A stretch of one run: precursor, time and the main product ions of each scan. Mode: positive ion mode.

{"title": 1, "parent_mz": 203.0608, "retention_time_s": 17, "moz": [84.086, 119.022, 131.024, 138.967, 142.091, 156.979, 161.037, 162.999, 163.998, 173.033, 174.990, 176.989, 179.996, 198.006], "abundance": [15, 11, 9, 32, 12, 84, 10, 16, 13, 9, 100, 13, 20, 16]}

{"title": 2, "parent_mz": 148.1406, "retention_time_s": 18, "moz": [82.020, 84.050, 84.086, 85.088, 86.998, 87.050, 100.029, 102.061, 105.008, 110.016, 123.017, 128.023, 146.034, 148.138], "abundance": [6, 69, 100, 9, 26, 8, 6, 6, 27, 7, 12, 11, 7, 65]}

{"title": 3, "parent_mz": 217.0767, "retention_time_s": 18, "moz": [84.965, 101.013, 119.023, 126.977, 129.008, 131.022, 137.034, 143.024, 144.989, 147.017, 162.998, 170.035, 190.992, 200.978], "abundance": [45, 76, 88, 32, 79, 30, 35, 24, 43, 77, 100, 28, 77, 24]}

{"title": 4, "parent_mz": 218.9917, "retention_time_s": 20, "moz": [84.965, 101.013, 119.023, 126.976, 129.008, 137.034, 143.024, 144.987, 147.018, 162.998, 163.999, 164.997, 172.982, 190.993], "abundance": [39, 43, 49, 19, 40, 18, 18, 35, 60, 100, 21, 32, 16, 56]}

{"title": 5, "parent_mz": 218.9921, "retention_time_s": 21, "moz": [84.965, 101.013, 119.023, 129.008, 131.023, 137.033, 143.023, 144.988, 147.018, 161.034, 162.998, 164.994, 190.993, 200.978], "abundance": [51, 39, 56, 50, 33, 22, 23, 35, 94, 23, 100, 32, 71, 20]}

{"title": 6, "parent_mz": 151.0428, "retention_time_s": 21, "moz": [68.988, 82.019, 86.998, 88.995, 96.993, 100.029, 105.008, 106.008, 107.006, 110.014, 118.039, 123.018, 128.024, 146.034], "abundance": [31, 20, 89, 8, 16, 21, 100, 8, 9, 15, 14, 43, 55, 28]}

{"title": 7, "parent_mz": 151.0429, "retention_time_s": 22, "moz": [68.988, 82.019, 86.998, 88.996, 96.993, 100.029, 105.008, 106.009, 107.007, 110.014, 118.039, 123.018, 128.023, 146.034], "abundance": [28, 16, 88, 11, 19, 18, 100, 9, 9, 21, 14, 45, 48, 26]}

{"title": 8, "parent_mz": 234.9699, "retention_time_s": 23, "moz": [84.965, 98.981, 116.991, 126.976, 135.002, 144.988, 162.998, 164.001, 164.996, 190.992, 191.993, 192.990, 218.987, 220.984], "abundance": [53, 43, 20, 23, 20, 36, 100, 28, 31, 69, 22, 24, 58, 24]}

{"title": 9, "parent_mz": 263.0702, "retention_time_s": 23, "moz": [98.980, 101.013, 119.024, 129.008, 131.023, 144.987, 147.018, 155.024, 162.998, 172.983, 173.034, 190.993, 200.977, 218.987], "abundance": [15, 13, 19, 19, 14, 16, 24, 14, 49, 15, 24, 60, 26, 100]}

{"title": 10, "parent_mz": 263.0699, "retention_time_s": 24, "moz": [119.022, 122.076, 129.008, 131.023, 147.018, 155.022, 161.034, 162.998, 172.982, 173.033, 185.034, 190.993, 200.977, 218.986], "abundance": [24, 17, 29, 15, 34, 20, 17, 40, 16, 36, 16, 49, 26, 100]}

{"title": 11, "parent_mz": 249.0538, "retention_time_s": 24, "moz": [101.013, 119.023, 129.008, 131.022, 137.033, 143.023, 147.018, 161.033, 163.000, 173.031, 174.990, 190.992, 192.988, 218.988], "abundance": [55, 65, 83, 24, 19, 60, 100, 67, 24, 21, 28, 19, 19, 18]}

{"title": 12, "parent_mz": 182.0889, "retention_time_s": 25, "moz": [91.059, 95.054, 105.049, 107.053, 119.053, 123.049, 131.023, 136.080, 138.968, 147.047, 149.034, 156.980, 173.000, 174.989], "abundance": [100, 44, 11, 17, 48, 49, 15, 62, 11, 12, 18, 15, 12, 12]}

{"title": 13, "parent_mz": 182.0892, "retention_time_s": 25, "moz": [91.059, 95.054, 105.050, 107.054, 119.054, 123.048, 131.023, 136.080, 149.034, 154.990, 156.980, 157.005, 173.000, 174.991], "abundance": [100, 47, 18, 25, 85, 37, 18, 72, 18, 12, 14, 14, 17, 12]}

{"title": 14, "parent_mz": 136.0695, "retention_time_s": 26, "moz": [65.021, 82.044, 91.060, 92.029, 93.048, 94.045, 107.055, 109.054, 110.040, 119.039, 120.024, 120.042, 121.045, 136.067], "abundance": [3, 3, 8, 17, 4, 12, 3, 6, 23, 100, 3, 10, 4, 61]}

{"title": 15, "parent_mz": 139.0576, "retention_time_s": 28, "moz": [66.038, 82.046, 92.028, 93.050, 94.046, 95.065, 110.039, 118.926, 119.040, 120.024, 120.043, 121.044, 137.050, 139.055], "abundance": [6, 6, 5, 100, 9, 20, 47, 5, 50, 6, 14, 58, 63, 18]}

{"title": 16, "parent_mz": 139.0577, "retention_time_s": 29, "moz": [82.045, 92.030, 93.050, 94.045, 95.064, 96.073, 110.040, 119.040, 120.042, 121.043, 122.046, 136.936, 137.050, 139.055], "abundance": [10, 8, 100, 21, 23, 6, 48, 46, 15, 84, 7, 7, 89, 18]}

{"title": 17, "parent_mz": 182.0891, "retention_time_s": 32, "moz": [91.059, 92.063, 95.054, 105.050, 107.053, 109.069, 118.070, 119.053, 123.048, 131.023, 136.080, 147.048, 148.044, 149.033], "abundance": [100, 7, 51, 12, 17, 5, 7, 63, 47, 6, 60, 8, 5, 7]}

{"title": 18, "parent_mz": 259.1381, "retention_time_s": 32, "moz": [84.050, 84.086, 85.089, 86.101, 114.059, 130.055, 142.054, 168.104, 170.085, 195.117, 196.121, 210.990, 213.127, 254.057], "abundance": [8, 100, 6, 12, 12, 10, 12, 13, 18, 46, 7, 7, 46, 11]}

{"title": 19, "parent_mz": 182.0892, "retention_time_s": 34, "moz": [91.059, 92.063, 95.054, 105.050, 107.053, 109.070, 118.069, 119.054, 123.049, 136.080, 147.049, 148.044, 149.035, 156.979], "abundance": [100, 5, 44, 15, 21, 5, 5, 61, 43, 63, 8, 4, 6, 4]}

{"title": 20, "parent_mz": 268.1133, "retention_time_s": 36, "moz": [84.086, 110.077, 116.074, 136.066, 136.938, 137.050, 137.111, 147.019, 152.063, 153.059, 154.944, 172.954, 186.078, 221.168], "abundance": [9, 8, 5, 100, 5, 18, 22, 6, 21, 5, 7, 5, 5, 11]}

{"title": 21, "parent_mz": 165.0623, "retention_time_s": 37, "moz": [77.044, 84.965, 91.058, 95.055, 102.974, 103.057, 104.054, 105.049, 119.053, 123.048, 133.056, 149.050, 154.989, 157.006], "abundance": [11, 100, 19, 50, 11, 11, 14, 36, 15, 13, 9, 16, 9, 11]}

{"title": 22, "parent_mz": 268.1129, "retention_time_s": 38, "moz": [110.076, 122.075, 136.065, 136.935, 137.051, 137.112, 150.061, 152.060, 153.064, 216.996, 221.166, 224.131, 234.949, 266.190], "abundance": [6, 6, 100, 4, 23, 21, 6, 24, 6, 7, 13, 4, 4, 8]}

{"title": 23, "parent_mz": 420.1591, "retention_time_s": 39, "moz": [86.102, 116.074, 130.091, 136.078, 182.083, 240.040, 245.055, 258.097], "abundance": [22, 18, 20, 17, 24, 23, 18, 100]}

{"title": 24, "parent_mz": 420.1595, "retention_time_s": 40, "moz": [130.092, 144.070, 165.058, 173.099, 198.047, 204.089, 258.099, 270.042, 388.127], "abundance": [13, 12, 15, 18, 14, 13, 100, 16, 17]}

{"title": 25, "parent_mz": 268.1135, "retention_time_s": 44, "moz": [84.086, 110.076, 119.040, 122.075, 136.066, 137.050, 137.069, 137.112, 150.059, 152.062, 154.947, 221.168, 222.174, 266.190], "abundance": [5, 4, 3, 3, 100, 14, 3, 7, 4, 13, 3, 10, 4, 8]}

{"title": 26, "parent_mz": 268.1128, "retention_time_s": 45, "moz": [110.076, 123.048, 136.066, 136.935, 137.050, 137.112, 150.057, 152.061, 221.167, 266.187], "abundance": [3, 2, 100, 2, 13, 8, 3, 10, 12, 6]}

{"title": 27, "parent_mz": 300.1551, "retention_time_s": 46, "moz": [84.086, 116.075, 121.069, 122.071, 130.090, 136.080, 149.010, 150.095, 156.080, 162.059, 210.085, 238.002, 282.138, 298.132], "abundance": [6, 6, 100, 9, 8, 5, 5, 33, 6, 8, 5, 8, 11, 5]}

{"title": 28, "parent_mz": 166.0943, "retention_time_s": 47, "moz": [77.044, 79.060, 84.964, 91.059, 93.075, 95.054, 102.051, 103.059, 104.061, 105.049, 107.054, 120.085, 121.088], "abundance": [4, 8, 6, 6, 6, 4, 2, 72, 3, 13, 2, 100, 6]}

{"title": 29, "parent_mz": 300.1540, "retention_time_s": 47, "moz": [70.073, 110.073, 121.069, 122.071, 129.107, 136.066, 150.060, 150.096, 152.078, 162.083, 236.132, 264.129, 282.140, 298.147], "abundance": [6, 9, 100, 10, 6, 7, 6, 34, 8, 6, 7, 7, 16, 6]}

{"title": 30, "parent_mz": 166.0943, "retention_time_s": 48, "moz": [77.045, 79.059, 84.965, 91.059, 93.075, 95.054, 103.059, 104.063, 105.050, 107.055, 118.070, 119.077, 120.085, 121.088], "abundance": [4, 4, 3, 7, 7, 5, 77, 5, 12, 3, 3, 2, 100, 5]}

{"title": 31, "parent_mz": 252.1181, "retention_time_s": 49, "moz": [84.050, 84.086, 135.072, 136.066, 137.050, 137.069, 144.048, 149.074, 161.076, 162.060, 163.054, 175.123, 208.064, 234.953], "abundance": [5, 10, 5, 100, 11, 7, 6, 10, 8, 8, 6, 6, 8, 17]}

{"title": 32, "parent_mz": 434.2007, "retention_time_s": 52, "moz": [127.091, 159.062, 169.101, 201.072, 235.063, 257.201, 289.173, 304.116, 306.136, 323.157, 374.165, 375.168, 392.175, 416.178], "abundance": [40, 18, 100, 88, 17, 25, 25, 16, 23, 47, 19, 21, 31, 25]}

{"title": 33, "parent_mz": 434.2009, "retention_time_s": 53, "moz": [127.090, 169.101, 201.073, 228.022, 240.172, 246.036, 257.197, 272.142, 289.171, 306.132, 323.159, 374.170, 392.181, 416.175], "abundance": [31, 100, 84, 17, 26, 18, 18, 19, 27, 26, 52, 22, 41, 21]}

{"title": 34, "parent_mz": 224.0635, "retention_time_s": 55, "moz": [84.087, 91.059, 106.069, 107.054, 116.054, 132.085, 134.064, 144.049, 162.059, 163.062, 164.037, 174.989], "abundance": [3, 2, 4, 4, 15, 3, 22, 20, 100, 6, 8, 4]}

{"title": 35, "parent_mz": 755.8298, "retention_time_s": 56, "moz": [129.058, 144.106, 162.116, 165.082, 183.091, 262.169, 306.157, 307.161, 502.718, 503.225, 583.750, 664.774, 699.284, 711.953], "abundance": [8, 9, 11, 8, 13, 22, 100, 20, 14, 10, 7, 10, 16, 7]}

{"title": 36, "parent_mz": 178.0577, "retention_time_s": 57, "moz": [106.034, 115.059, 118.926, 132.049, 132.086, 134.067, 140.964, 142.070, 149.017, 150.059, 154.946, 158.974, 159.069, 160.080], "abundance": [10, 32, 8, 26, 11, 14, 8, 11, 9, 100, 11, 19, 13, 57]}

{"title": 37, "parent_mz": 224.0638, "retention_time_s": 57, "moz": [84.087, 106.069, 107.053, 116.054, 130.089, 132.086, 134.064, 144.049, 162.059, 163.061, 164.038, 174.990, 184.971], "abundance": [3, 4, 4, 14, 2, 3, 24, 18, 100, 9, 8, 3, 2]}

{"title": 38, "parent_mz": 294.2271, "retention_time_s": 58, "moz": [107.053, 108.058, 130.054, 149.064, 206.122, 207.123, 222.029, 224.018, 236.044, 238.004, 250.023, 252.014, 270.024, 277.196], "abundance": [37, 7, 6, 8, 100, 25, 8, 8, 8, 10, 8, 9, 14, 12]}

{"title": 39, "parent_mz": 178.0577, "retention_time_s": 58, "moz": [81.039, 104.053, 115.059, 117.061, 132.049, 132.086, 133.057, 134.065, 150.059, 158.974, 159.072, 160.079, 162.059, 178.054], "abundance": [11, 22, 31, 15, 28, 20, 11, 16, 100, 26, 14, 44, 16, 12]}

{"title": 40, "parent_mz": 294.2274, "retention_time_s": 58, "moz": [72.088, 84.086, 100.078, 107.054, 120.086, 130.090, 149.062, 162.061, 206.121, 207.124, 224.017, 252.012, 270.019, 277.193], "abundance": [7, 3, 3, 26, 8, 4, 7, 5, 100, 11, 4, 6, 6, 7]}

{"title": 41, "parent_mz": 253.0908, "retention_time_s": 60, "moz": [84.086, 118.069, 120.084, 136.066, 137.050, 144.048, 149.075, 161.075, 163.058, 193.065, 213.924, 216.946, 226.044, 234.955], "abundance": [9, 30, 20, 54, 61, 12, 27, 19, 11, 20, 8, 17, 9, 100]}

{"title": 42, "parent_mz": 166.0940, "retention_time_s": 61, "moz": [77.045, 79.060, 84.964, 91.060, 93.075, 95.054, 103.059, 104.063, 105.049, 107.054, 119.077, 120.085, 121.088], "abundance": [4, 5, 2, 7, 7, 5, 74, 4, 11, 2, 3, 100, 5]}

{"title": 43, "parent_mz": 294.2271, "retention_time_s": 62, "moz": [72.087, 84.087, 100.081, 107.054, 108.056, 112.118, 120.087, 121.069, 136.079, 149.064, 206.121, 207.124, 277.195], "abundance": [8, 3, 2, 35, 3, 2, 4, 3, 2, 10, 100, 11, 7]}

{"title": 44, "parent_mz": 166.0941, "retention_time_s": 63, "moz": [77.045, 79.060, 84.965, 91.060, 93.075, 95.054, 103.059, 104.062, 105.049, 107.054, 120.085, 121.089], "abundance": [3, 5, 3, 6, 7, 4, 77, 5, 11, 2, 100, 5]}

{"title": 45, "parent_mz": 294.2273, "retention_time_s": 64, "moz": [72.086, 100.081, 107.053, 108.057, 120.086, 121.069, 149.065, 206.121, 207.123, 277.195, 278.195], "abundance": [5, 2, 26, 2, 3, 2, 8, 100, 11, 7, 2]}

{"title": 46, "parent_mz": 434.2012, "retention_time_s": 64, "moz": [127.092, 159.061, 169.101, 170.104, 201.073, 240.172, 257.198, 272.145, 304.117, 306.133, 323.160, 374.171, 392.183, 416.181], "abundance": [51, 31, 100, 18, 94, 27, 23, 32, 17, 31, 42, 23, 60, 25]}

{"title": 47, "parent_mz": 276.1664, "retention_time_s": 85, "moz": [84.086, 84.967, 86.103, 107.055, 152.954, 204.093, 206.126, 213.925, 216.942, 234.954, 235.951, 236.950, 252.966], "abundance": [7, 7, 5, 12, 5, 5, 8, 6, 19, 100, 9, 9, 23]}

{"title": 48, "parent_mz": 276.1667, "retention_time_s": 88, "moz": [188.976, 198.934, 213.927, 216.943, 234.955, 235.951, 248.943, 252.966], "abundance": [5, 6, 9, 10, 100, 7, 7, 26]}

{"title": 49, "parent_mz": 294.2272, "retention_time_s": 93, "moz": [72.087, 84.087, 100.081, 107.054, 108.056, 120.086, 149.064, 206.121, 207.124, 222.009, 223.149, 277.196, 294.224], "abundance": [3, 3, 3, 42, 3, 7, 11, 100, 11, 3, 2, 8, 3]}

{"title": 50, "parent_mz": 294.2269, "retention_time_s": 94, "moz": [72.087, 84.086, 100.080, 107.054, 108.056, 120.085, 149.063, 206.121, 207.125, 220.140, 222.012, 277.193], "abundance": [6, 3, 2, 43, 2, 14, 10, 100, 9, 3, 4, 8]}

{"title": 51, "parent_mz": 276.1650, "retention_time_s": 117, "moz": [84.966, 86.101, 132.105, 143.120, 158.935, 183.918, 189.128, 198.935, 203.942, 216.945, 234.954, 235.958, 252.963], "abundance": [5, 7, 7, 9, 6, 5, 7, 9, 5, 13, 100, 8, 21]}

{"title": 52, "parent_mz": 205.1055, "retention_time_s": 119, "moz": [115.058, 117.064, 118.069, 130.070, 132.085, 142.070, 143.077, 144.083, 145.089, 146.064, 159.095, 170.063, 174.990, 188.074], "abundance": [19, 10, 87, 19, 21, 22, 41, 32, 7, 100, 13, 20, 16, 23]}

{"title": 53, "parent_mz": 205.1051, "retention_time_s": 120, "moz": [115.059, 117.061, 118.069, 119.072, 130.070, 132.084, 142.069, 143.077, 144.084, 146.064, 159.096, 170.063, 174.988, 188.075], "abundance": [21, 24, 96, 11, 20, 30, 14, 52, 48, 100, 16, 19, 18, 12]}

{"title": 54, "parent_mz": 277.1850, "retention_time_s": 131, "moz": [70.070, 100.081, 116.074, 118.091, 136.079, 169.937, 198.935, 203.939, 216.947, 234.955, 235.955, 236.951, 252.966, 254.959], "abundance": [5, 37, 6, 23, 24, 7, 16, 6, 24, 100, 10, 11, 23, 6]}

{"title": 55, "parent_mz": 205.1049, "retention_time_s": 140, "moz": [91.059, 115.059, 117.063, 118.070, 130.070, 132.085, 142.069, 143.077, 144.085, 146.064, 147.068, 159.096, 170.064, 188.074], "abundance": [11, 20, 14, 100, 20, 34, 24, 48, 39, 94, 8, 17, 16, 15]}

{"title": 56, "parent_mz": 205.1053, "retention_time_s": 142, "moz": [91.059, 115.059, 117.062, 118.070, 130.069, 132.085, 142.069, 143.077, 144.084, 146.064, 147.068, 159.096, 170.064, 188.075], "abundance": [6, 22, 14, 100, 22, 33, 21, 44, 41, 83, 6, 17, 12, 15]}

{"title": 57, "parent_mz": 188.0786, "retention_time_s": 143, "moz": [84.086, 91.059, 115.059, 116.066, 117.063, 118.069, 119.072, 142.069, 143.077, 144.085, 145.091, 146.065, 155.064, 170.064], "abundance": [6, 33, 38, 8, 20, 100, 5, 40, 97, 31, 4, 42, 13, 14]}

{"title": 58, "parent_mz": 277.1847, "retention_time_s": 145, "moz": [70.071, 82.070, 84.965, 100.080, 116.075, 118.091, 119.054, 120.086, 136.080, 198.936, 216.944, 234.956, 235.952, 252.964], "abundance": [9, 8, 10, 69, 18, 55, 19, 12, 57, 11, 21, 100, 13, 27]}

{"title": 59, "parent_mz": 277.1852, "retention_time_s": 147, "moz": [70.074, 84.088, 91.057, 100.081, 116.073, 118.090, 119.056, 120.084, 136.080, 198.934, 216.944, 234.955, 235.954, 252.966], "abundance": [12, 11, 11, 53, 12, 52, 9, 8, 63, 12, 27, 100, 9, 22]}

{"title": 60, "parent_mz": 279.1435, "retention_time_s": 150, "moz": [70.073, 84.087, 91.061, 92.066, 100.079, 116.075, 118.090, 119.053, 120.084, 122.074, 123.085, 136.080, 137.079, 144.084], "abundance": [7, 7, 14, 4, 9, 24, 9, 22, 8, 4, 5, 100, 13, 4]}

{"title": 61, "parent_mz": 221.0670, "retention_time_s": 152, "moz": [84.086, 107.065, 108.073, 109.076, 110.075, 146.068, 158.077, 159.084, 169.067, 170.074, 185.086, 186.094, 187.096, 221.063], "abundance": [3, 24, 64, 5, 3, 4, 4, 10, 5, 8, 66, 100, 6, 26]}

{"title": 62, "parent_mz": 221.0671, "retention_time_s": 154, "moz": [81.063, 84.086, 86.102, 107.064, 108.072, 135.036, 156.979, 159.084, 169.068, 170.074, 176.983, 185.085, 186.094, 187.097], "abundance": [6, 6, 5, 26, 68, 4, 4, 5, 7, 8, 4, 71, 100, 8]}

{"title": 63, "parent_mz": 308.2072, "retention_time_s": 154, "moz": [84.086, 86.100, 100.081, 110.076, 130.091, 137.111, 220.179, 221.168, 222.173, 257.033, 262.194, 264.210, 265.213, 266.189], "abundance": [18, 11, 10, 15, 12, 100, 12, 47, 10, 12, 19, 75, 13, 40]}

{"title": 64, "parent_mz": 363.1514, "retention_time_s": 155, "moz": [86.040, 111.059, 113.076, 141.071, 150.060, 176.074, 205.099, 232.112, 260.107, 261.107, 278.116, 279.117, 304.096, 305.100], "abundance": [10, 3, 4, 3, 6, 4, 3, 6, 29, 5, 35, 5, 100, 13]}

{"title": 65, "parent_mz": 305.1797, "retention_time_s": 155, "moz": [82.070, 86.101, 100.080, 101.083, 126.096, 129.106, 137.111, 146.085, 158.121, 221.168, 259.168, 263.907, 264.211, 266.190], "abundance": [13, 11, 100, 11, 19, 10, 36, 37, 10, 17, 10, 10, 29, 16]}

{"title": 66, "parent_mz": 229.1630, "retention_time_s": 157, "moz": [70.071, 84.088, 86.102, 98.067, 110.075, 116.075, 123.047, 130.070, 149.065, 158.099, 163.082, 175.123, 185.073], "abundance": [43, 10, 83, 6, 7, 100, 5, 5, 7, 7, 6, 8, 4]}

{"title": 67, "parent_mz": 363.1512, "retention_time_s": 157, "moz": [86.040, 86.101, 120.085, 167.109, 181.053, 205.101, 219.080, 232.111, 260.106, 261.108, 278.116, 279.118, 304.095, 305.097], "abundance": [7, 6, 5, 7, 6, 4, 4, 5, 30, 4, 38, 8, 100, 12]}

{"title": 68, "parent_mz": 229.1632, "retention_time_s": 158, "moz": [69.077, 70.070, 72.088, 84.086, 86.102, 87.103, 91.060, 116.075, 117.078, 123.048, 149.064, 175.125, 185.071, 191.086], "abundance": [3, 18, 6, 3, 56, 3, 2, 100, 4, 2, 4, 4, 3, 3]}

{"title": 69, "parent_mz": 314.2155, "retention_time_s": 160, "moz": [84.086, 95.065, 110.076, 111.060, 116.073, 120.085, 129.108, 130.091, 138.064, 156.081, 157.063, 175.125, 268.204, 269.209], "abundance": [7, 10, 100, 4, 7, 5, 6, 4, 4, 30, 4, 5, 31, 7]}

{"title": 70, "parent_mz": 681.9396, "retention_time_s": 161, "moz": [126.059, 129.059, 138.059, 144.069, 165.081, 173.132, 186.080, 187.148, 201.126, 262.168, 274.131, 292.141, 306.157, 307.161], "abundance": [12, 14, 42, 12, 18, 14, 25, 17, 12, 15, 13, 33, 100, 17]}

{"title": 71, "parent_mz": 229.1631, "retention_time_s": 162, "moz": [70.071, 72.087, 84.086, 86.102, 107.054, 116.075, 117.078, 123.049, 130.094, 132.108, 149.068, 185.072], "abundance": [28, 28, 5, 44, 4, 100, 9, 7, 3, 3, 4, 3]}

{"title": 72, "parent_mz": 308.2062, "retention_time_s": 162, "moz": [84.087, 86.102, 137.111, 138.115, 205.175, 220.184, 221.169, 222.198, 262.194, 264.210, 265.214, 266.189, 267.193, 290.191], "abundance": [4, 5, 100, 10, 5, 13, 42, 6, 17, 77, 11, 33, 5, 4]}

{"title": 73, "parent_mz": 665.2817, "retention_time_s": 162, "moz": [126.059, 129.060, 138.059, 144.069, 165.080, 168.070, 186.080, 219.137, 233.154, 262.168, 274.132, 292.142, 306.157, 307.161], "abundance": [17, 11, 42, 11, 18, 14, 19, 15, 13, 25, 11, 13, 100, 16]}

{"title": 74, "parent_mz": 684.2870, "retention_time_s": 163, "moz": [126.059, 129.060, 138.059, 144.071, 165.080, 168.069, 186.080, 187.148, 215.143, 262.169, 292.142, 306.157, 307.161, 502.722], "abundance": [12, 13, 38, 9, 14, 14, 22, 30, 11, 19, 11, 100, 11, 9]}

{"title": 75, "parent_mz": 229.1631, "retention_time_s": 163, "moz": [70.071, 72.087, 84.086, 86.102, 87.104, 103.058, 110.076, 116.075, 117.078, 123.047, 130.089, 132.105, 149.064, 163.077], "abundance": [32, 33, 4, 46, 2, 2, 3, 100, 3, 4, 4, 2, 5, 3]}

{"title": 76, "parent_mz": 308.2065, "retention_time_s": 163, "moz": [137.112, 138.114, 205.174, 220.185, 221.168, 222.171, 222.200, 246.200, 262.194, 264.211, 265.215, 266.190, 267.193, 290.190], "abundance": [100, 9, 6, 12, 43, 7, 7, 5, 17, 72, 9, 39, 6, 5]}

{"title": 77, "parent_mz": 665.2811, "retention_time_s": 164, "moz": [126.059, 129.059, 138.059, 144.070, 165.080, 168.070, 186.080, 219.138, 233.153, 262.169, 274.133, 292.142, 306.158, 307.161], "abundance": [17, 17, 48, 12, 22, 14, 26, 16, 12, 21, 11, 10, 100, 17]}

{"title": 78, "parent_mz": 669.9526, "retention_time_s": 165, "moz": [126.060, 129.060, 138.059, 144.069, 165.079, 168.069, 186.080, 187.149, 233.154, 262.169, 274.133, 306.157, 307.161, 502.722], "abundance": [16, 14, 34, 9, 17, 10, 22, 8, 39, 19, 11, 100, 17, 11]}

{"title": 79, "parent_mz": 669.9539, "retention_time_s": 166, "moz": [126.060, 129.059, 138.059, 144.070, 165.081, 168.070, 186.080, 187.148, 233.153, 262.168, 274.130, 306.158, 307.161, 523.250], "abundance": [17, 14, 34, 12, 16, 10, 19, 8, 31, 20, 9, 100, 14, 7]}

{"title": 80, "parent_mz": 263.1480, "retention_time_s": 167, "moz": [70.072, 84.086, 110.076, 115.058, 120.084, 130.091, 136.081, 142.070, 144.085, 170.064, 171.066, 188.075, 197.043, 261.134], "abundance": [10, 12, 15, 9, 21, 9, 9, 22, 9, 100, 11, 41, 9, 21]}

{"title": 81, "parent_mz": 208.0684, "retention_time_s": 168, "moz": [106.070, 116.054, 134.064, 144.049, 148.044, 162.059, 163.062, 174.989], "abundance": [2, 14, 14, 25, 5, 100, 6, 5]}

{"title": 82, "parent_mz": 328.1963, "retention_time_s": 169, "moz": [70.070, 84.086, 86.102, 95.065, 110.076, 130.092, 137.063, 156.082, 162.059, 229.157, 246.012, 282.032, 282.184, 283.190], "abundance": [9, 12, 13, 12, 77, 12, 10, 14, 30, 11, 10, 18, 100, 14]}

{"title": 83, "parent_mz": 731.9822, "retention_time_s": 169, "moz": [126.057, 138.059, 162.057, 165.080, 168.069, 186.080, 208.062, 218.118, 262.172, 274.134, 292.143, 306.158, 307.164, 699.284], "abundance": [11, 27, 14, 18, 20, 28, 19, 27, 16, 12, 16, 100, 20, 16]}

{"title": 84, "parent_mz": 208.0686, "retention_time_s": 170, "moz": [92.055, 116.054, 134.065, 144.049, 148.043, 162.059, 163.062], "abundance": [2, 12, 17, 25, 8, 100, 6]}

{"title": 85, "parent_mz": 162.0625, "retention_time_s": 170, "moz": [79.060, 89.044, 91.060, 105.050, 106.070, 107.054, 116.054, 117.038, 117.060, 133.057, 134.064, 144.049, 145.054, 162.059], "abundance": [3, 41, 5, 4, 7, 12, 100, 2, 11, 8, 39, 70, 8, 56]}

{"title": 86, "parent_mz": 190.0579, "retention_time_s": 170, "moz": [89.043, 92.055, 106.071, 107.054, 116.054, 117.038, 117.059, 134.064, 142.069, 144.049, 145.050, 148.043, 162.059, 163.063], "abundance": [8, 10, 3, 5, 41, 3, 7, 30, 3, 49, 6, 12, 100, 6]}

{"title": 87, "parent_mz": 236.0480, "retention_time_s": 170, "moz": [116.054, 134.065, 144.049, 161.051, 162.059, 163.063, 176.075, 178.055, 190.053, 192.037, 202.021, 210.048, 220.031, 228.059], "abundance": [10, 14, 21, 11, 100, 12, 5, 6, 4, 6, 8, 13, 11, 14]}

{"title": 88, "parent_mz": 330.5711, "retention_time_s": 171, "moz": [162.059, 163.062, 202.021, 208.064, 210.047, 220.032, 228.058, 238.042, 246.011, 254.037, 256.052, 264.021, 282.032, 300.041], "abundance": [100, 9, 6, 5, 8, 8, 6, 13, 7, 7, 14, 16, 40, 6]}

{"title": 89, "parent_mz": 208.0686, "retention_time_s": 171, "moz": [92.055, 116.054, 134.065, 144.049, 148.044, 162.059, 163.062], "abundance": [2, 14, 17, 26, 8, 100, 6]}

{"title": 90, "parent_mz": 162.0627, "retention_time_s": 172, "moz": [79.060, 89.044, 90.044, 91.060, 105.049, 106.070, 107.054, 116.054, 117.059, 133.056, 134.064, 144.049, 145.053, 162.059], "abundance": [3, 40, 3, 4, 4, 9, 12, 100, 11, 7, 34, 63, 6, 49]}

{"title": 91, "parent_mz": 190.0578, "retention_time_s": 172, "moz": [89.044, 92.054, 106.071, 107.054, 116.054, 117.059, 133.055, 134.065, 142.070, 144.049, 145.051, 148.044, 162.059, 163.061], "abundance": [8, 9, 4, 5, 49, 5, 3, 41, 3, 66, 8, 17, 100, 6]}

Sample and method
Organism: Mus musculus
MS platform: impact
Sample: method: LC-MS C18 positive ESI, maXis Impact; extract: 50% methanol; treatment: Trypanosoma cruzi infection (CL+Luc); time: day 35 post-infection; material: feces; health: Chagas disease (infected); infection phase: post; latitude and longitude as deposited: 32.84 N, 117.26 W
Keywords: Chagas, fecal, Trypanosoma cruzi
